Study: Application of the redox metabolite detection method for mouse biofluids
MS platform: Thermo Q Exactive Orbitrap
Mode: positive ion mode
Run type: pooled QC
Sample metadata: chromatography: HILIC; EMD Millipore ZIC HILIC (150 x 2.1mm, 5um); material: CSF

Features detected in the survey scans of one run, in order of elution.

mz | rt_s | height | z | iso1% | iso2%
100.039 | 924 | 2.2e4 | - | - | -
262.165 | 924 | 1.9e4 | - | - | -
126.128 | 924 | 1.8e4 | - | - | -
180.044 | 925 | 2.1e4 | - | - | -
182.024 | 925 | 2.0e4 | - | - | -
140.959 | 927 | 3.4e4 | - | - | -
79.021 | 927 | 2.0e4 | - | - | -
612.181 | 928 | 3.1e4 | - | - | -
449.366 | 928 | 2.8e4 | - | - | -
460.268 | 928 | 2.3e4 | - | - | -
137.096 | 928 | 2.1e4 | - | - | -
126.091 | 928 | 1.9e4 | - | - | -
404.235 | 930 | 1.9e4 | - | - | -
121.076 | 931 | 2.3e4 | - | - | -
191.128 | 931 | 2.3e4 | - | - | -
101.071 | 934 | 4.1e4 | - | - | -
278.268 | 934 | 2.0e4 | - | - | -
250.891 | 934 | 1.8e4 | - | - | -
139.018 | 936 | 1.0e5 | - | - | -
210.112 | 936 | 2.3e4 | - | - | -
123.080 | 937 | 2.9e4 | - | - | -
180.102 | 937 | 2.4e4 | - | - | -
126.066 | 937 | 1.7e4 | - | - | -
125.038 | 939 | 2.4e4 | - | - | -
156.077 | 939 | 2.0e4 | - | - | -
120.089 | 939 | 1.8e4 | - | - | -
472.339 | 939 | 1.7e4 | - | - | -
285.199 | 940 | 2.3e4 | - | - | -
512.415 | 940 | 1.9e4 | - | - | -
137.025 | 940 | 1.9e4 | - | - | -
224.083 | 940 | 1.8e4 | - | - | -
143.118 | 940 | 1.8e4 | - | - | -
300.201 | 940 | 1.8e4 | - | - | -
405.299 | 940 | 1.8e4 | - | - | -
202.068 | 942 | 2.4e4 | - | - | -
394.352 | 942 | 2.3e4 | - | - | -
220.133 | 942 | 2.2e4 | - | - | -
189.123 | 942 | 1.7e4 | - | - | -
154.050 | 945 | 2.1e4 | - | - | -
136.076 | 945 | 2.0e4 | - | - | -
158.118 | 946 | 2.7e4 | - | - | -
114.111 | 946 | 2.6e4 | - | - | -
488.300 | 946 | 2.6e4 | - | - | -
230.175 | 946 | 2.6e4 | - | - | -
99.055 | 946 | 1.9e4 | - | - | -
362.209 | 946 | 1.9e4 | - | - | -
499.204 | 946 | 1.7e4 | - | - | -
87.044 | 946 | 1.7e4 | - | - | -
213.148 | 948 | 1.8e4 | - | - | -
227.200 | 949 | 1.7e4 | - | - | -
98.984 | 951 | 3.7e4 | - | - | -
171.959 | 951 | 2.2e4 | - | - | -
335.906 | 951 | 1.7e4 | - | - | -
127.050 | 952 | 2.9e4 | - | - | -
187.133 | 952 | 1.9e4 | - | - | -
570.456 | 954 | 2.3e4 | - | - | -
336.310 | 954 | 1.9e4 | - | - | -
309.227 | 954 | 1.8e4 | - | - | -
177.112 | 954 | 1.8e4 | - | - | -
139.018 | 955 | 1.0e5 | - | - | -
332.005 | 955 | 2.5e4 | - | - | -
159.157 | 955 | 1.9e4 | - | - | -
196.133 | 955 | 1.7e4 | - | - | -
137.096 | 957 | 1.7e4 | - | - | -
79.021 | 958 | 2.5e4 | - | - | -
453.902 | 958 | 1.9e4 | - | - | -
140.107 | 958 | 1.8e4 | - | - | -
372.065 | 960 | 3.2e4 | - | - | -
156.102 | 960 | 2.6e4 | - | - | -
146.165 | 960 | 2.3e4 | - | - | -
159.100 | 960 | 2.1e4 | - | - | -
173.081 | 960 | 1.7e4 | - | - | -
125.038 | 961 | 2.8e4 | - | - | -
221.074 | 961 | 1.8e4 | - | - | -
235.154 | 961 | 1.7e4 | - | - | -
158.081 | 961 | 1.7e4 | - | - | -
121.076 | 963 | 2.3e4 | - | - | -
163.112 | 963 | 2.2e4 | - | - | -
232.042 | 963 | 2.0e4 | - | - | -
117.139 | 963 | 1.9e4 | - | - | -
166.134 | 963 | 1.9e4 | - | - | -
180.044 | 963 | 1.8e4 | - | - | -
215.973 | 963 | 1.8e4 | - | - | -
164.107 | 963 | 1.6e4 | - | - | -
239.128 | 965 | 2.0e4 | - | - | -
129.091 | 965 | 2.0e4 | - | - | -
539.163 | 965 | 1.9e4 | - | - | -
550.216 | 965 | 1.9e4 | - | - | -
374.856 | 965 | 1.8e4 | - | - | -
122.096 | 966 | 2.9e4 | - | - | -
117.102 | 966 | 2.8e4 | - | - | -
251.046 | 966 | 2.7e4 | - | - | -
75.093 | 966 | 2.7e4 | - | - | -
437.345 | 966 | 2.3e4 | - | - | -
266.914 | 966 | 2.1e4 | - | - | -
234.134 | 966 | 2.0e4 | - | - | -
231.159 | 966 | 1.7e4 | - | - | -
185.184 | 968 | 1.9e4 | - | - | -
193.159 | 968 | 1.8e4 | - | - | -
294.206 | 968 | 1.7e4 | - | - | -
